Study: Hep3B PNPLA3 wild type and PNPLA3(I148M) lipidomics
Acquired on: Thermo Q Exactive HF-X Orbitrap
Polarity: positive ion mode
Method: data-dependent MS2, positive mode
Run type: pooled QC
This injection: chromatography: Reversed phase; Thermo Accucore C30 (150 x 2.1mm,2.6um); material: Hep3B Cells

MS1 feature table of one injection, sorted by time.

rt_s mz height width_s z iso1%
627 885.5479 5.2e5 6 1 56
627 822.5267 4.1e5 8 1 60
627 384.3254 3.9e5 16 - -
627 386.3411 3.4e5 12 - -
627 1541.0694 1.7e5 8 - -
627 717.6688 2.1e5 15 - -
628 707.6052 4.1e5 15 - -
628 714.5058 7.6e5 8 - -
628 726.5057 6.7e5 7 1 40
628 687.6301 6.2e5 16 1 23
628 702.5061 4.4e5 7 - -
628 796.5746 4.1e5 18 - -
629 669.6196 3.1e5 15 - -
629 710.7133 2.2e5 12 - -
629 862.6241 4.2e5 9 1 51
629 738.7443 2.4e5 13 - -
629 589.5185 1.7e5 8 - -
630 648.6473 2.1e5 13 - -
630 887.5623 4.4e5 8 1 67
631 627.5338 1.6e6 8 1 42
631 904.5887 1.2e6 8 1 53
631 666.6578 8.3e5 14 1 28
631 755.5562 4.6e5 8 - -
631 774.7067 3.8e5 63 - -
631 750.5638 4.3e5 12 - -
632 683.6079 3.6e5 42 - -
632 928.5900 2.0e5 10 1 56
632 797.5297 8.0e5 10 1 45
632 341.2952 3.8e5 11 1 17
632 651.5342 2.2e5 8 - -
632 819.5105 2.1e5 8 1 54
634 665.6547 1.8e6 14 - -
634 820.6075 9.0e5 10 1 53
634 603.5339 4.7e5 10 1 55
634 750.5164 1.9e5 15 - -
634 858.5992 1.7e5 8 - -
635 647.6445 5.0e5 13 - -
635 1500.0961 2.8e5 5 1 66
635 742.5304 2.6e5 8 - -
635 690.5416 2.2e5 13 - -
635 1550.0913 1.8e5 3 1 70
635 1479.1198 6.9e5 5 1 43
635 611.5022 3.0e5 8 - -
635 751.5675 2.0e5 13 - -
635 740.5582 1.7e5 6 - -
636 613.5187 1.2e6 5 1 43
636 890.5744 9.6e5 5 1 47
637 752.5211 2.7e6 7 1 46
637 786.5272 1.7e6 12 1 60
637 1478.1153 6.2e5 6 - -
637 873.5492 3.9e5 5 1 53
637 599.5028 2.9e5 6 1 34
637 639.5331 2.5e5 7 - -
637 741.5260 7.9e5 11 - -
637 727.5611 4.3e5 11 - -
637 703.6881 3.3e5 9 - -
637 703.2345 3.0e5 10 - -
637 1433.1049 2.5e5 8 - -
637 722.5466 2.2e5 6 - -
637 1455.0891 2.1e5 4 - -
637 612.5074 2.1e5 7 - -
637 749.5150 1.9e5 11 - -
638 703.9284 2.4e5 7 - -
638 703.4391 2.4e5 11 - -
638 1486.1359 2.0e5 6 - -
638 707.5836 4.7e5 10 - -
639 1409.1504 3.3e5 8 - -
639 1448.1241 2.3e5 7 - -
639 1428.1233 3.0e5 6 1 90
639 1467.1007 2.4e5 7 - -
639 1066.3493 1.8e5 5 - -
640 732.6871 4.8e5 9 - -
640 1459.1187 3.4e5 6 - -
641 1468.1012 1.9e5 8 - -
641 729.6619 2.7e5 6 - -
642 758.7126 9.8e5 5 - -
642 1445.1253 6.7e5 6 1 98
642 742.5603 1.4e6 7 1 52
642 787.6180 2.8e5 8 - -
643 810.5277 1.9e6 8 1 47
643 709.0542 1.9e6 10 - -
643 685.5667 1.5e6 4 1 51
643 536.5034 1.2e6 4 1 38
643 376.3948 9.9e5 2 1 29
643 778.5357 8.4e5 10 1 50
643 714.5048 8.2e5 5 - -
643 563.5031 5.7e5 5 1 37
643 748.5099 5.0e5 6 - -
643 904.5890 3.5e5 2 - -
643 628.5381 3.3e5 6 - -
643 774.5274 3.3e5 4 - -
643 262.2524 3.1e5 3 - -
643 365.3045 2.5e5 9 - -
643 760.5132 2.0e5 4 - -
643 700.1395 2.0e5 9 - -
643 702.5355 1.9e5 10 - -
643 767.5332 1.7e5 4 - -
643 730.6815 2.8e6 9 1 49
643 1406.1409 2.7e6 9 1 97
643 518.4927 2.3e6 4 1 38
643 667.6128 2.2e6 11 1 49
643 698.1573 1.8e6 10 - -
643 812.5423 1.7e6 5 1 48
643 710.0700 8.5e5 5 - -
643 699.1481 8.0e5 5 - -
643 776.5813 7.9e5 5 - -
643 569.5409 7.6e5 6 - -
643 716.6647 4.7e5 7 - -
643 850.6047 2.5e5 7 - -
644 661.5279 6.8e5 4 1 32
644 836.5431 4.9e5 4 1 50
644 1548.1164 4.0e5 3 1 51
644 744.6955 3.9e5 11 1 54
644 818.5893 2.9e5 4 - -
644 302.7986 2.5e5 4 - -
644 1509.1355 2.0e6 5 1 93
644 908.6153 6.6e5 5 1 80
644 665.5981 5.7e5 13 - -
644 1588.1293 4.1e5 5 1 63
644 1562.1134 4.0e5 6 1 91
644 727.6694 3.7e5 10 - -
644 302.7845 2.7e5 4 - -
644 201.6383 2.7e5 9 - -
644 201.6436 2.5e5 8 - -
644 801.9048 2.2e5 6 - -
644 201.8894 1.9e5 7 - -
645 799.9216 1.5e6 7 - -
645 813.2980 1.5e6 7 - -
645 800.9132 7.8e5 6 - -
645 814.3148 7.6e5 7 - -
645 302.7915 5.5e5 8 - -
645 777.5824 4.1e5 7 - -
645 647.6444 3.9e5 5 - -
645 1576.1253 2.1e5 5 - -
645 740.6522 1.4e6 11 1 27
645 1409.1029 8.9e5 4 1 76
645 702.6511 6.5e5 12 - -
645 821.5869 3.1e5 6 - -
645 386.3411 2.6e5 9 - -
645 201.8940 2.1e5 5 - -
645 806.1483 2.3e5 5 - -
645 738.6852 2.2e5 6 - -
646 1612.1296 2.2e6 5 1 96
646 665.6548 1.4e6 8 1 51
646 844.5250 7.9e5 6 1 50
646 1516.1153 3.4e5 4 - -
646 1545.2083 2.6e5 2 - -
646 868.4887 2.4e5 3 - -
646 1638.1456 5.8e5 6 1 141
646 1462.0834 3.6e5 5 1 65
646 1535.0820 3.1e5 4 1 75
647 1411.1120 3.6e5 6 - -
647 805.5542 2.7e5 8 - -
647 1534.0855 1.9e5 6 - -
647 1131.8022 2.4e5 5 - -
647 796.5057 1.8e5 4 - -
648 1444.1750 3.0e5 8 - -
649 760.6281 1.2e6 7 1 48
649 858.5986 8.7e5 10 1 38
649 804.5510 6.7e5 9 - -
649 712.5453 5.5e5 7 - -
649 1424.0599 2.6e5 6 - -
649 831.5621 2.4e5 8 - -
650 744.4946 1.4e6 8 - -
650 706.6310 3.5e5 7 - -
650 998.2880 2.3e5 5 1 86
650 369.3510 2.2e6 5 1 29
650 706.4792 8.7e5 10 - -
650 707.4679 4.4e5 7 - -
650 669.4452 3.3e5 6 - -
650 1435.0503 3.0e5 6 - -
650 1473.5739 1.9e5 4 - -
651 856.5726 4.2e5 8 - -
651 706.8750 2.3e5 7 - -
651 1415.0764 7.2e5 8 - -
651 706.1940 2.3e5 8 - -
652 745.4982 7.0e5 8 1 38
652 1445.1796 2.3e5 3 - -
652 1144.8099 2.0e5 7 - -
652 570.4563 1.9e5 4 - -
652 854.5658 2.3e6 8 1 58
652 722.5528 5.4e5 4 1 33
652 713.5477 2.4e5 6 - -
652 1434.0500 2.2e5 8 - -
652 870.5411 2.0e5 6 - -
653 790.4944 2.0e5 3 - -
653 1414.0738 1.6e6 10 - -
653 227.0699 3.3e5 3 - -
653 1492.0313 3.2e5 5 1 92
653 1665.1662 2.6e5 4 - -
654 786.5021 1.1e6 6 - -
654 214.6088 2.0e5 3 - -
654 667.6613 1.8e5 3 - -
654 744.6955 3.5e5 3 - -
655 1538.1138 1.9e6 10 1 108
655 1596.0994 1.6e6 4 1 77
655 730.6818 1.5e6 6 - -
655 839.6448 4.9e5 10 - -
655 1489.1002 4.8e5 12 1 58
655 825.6122 4.1e5 10 - -
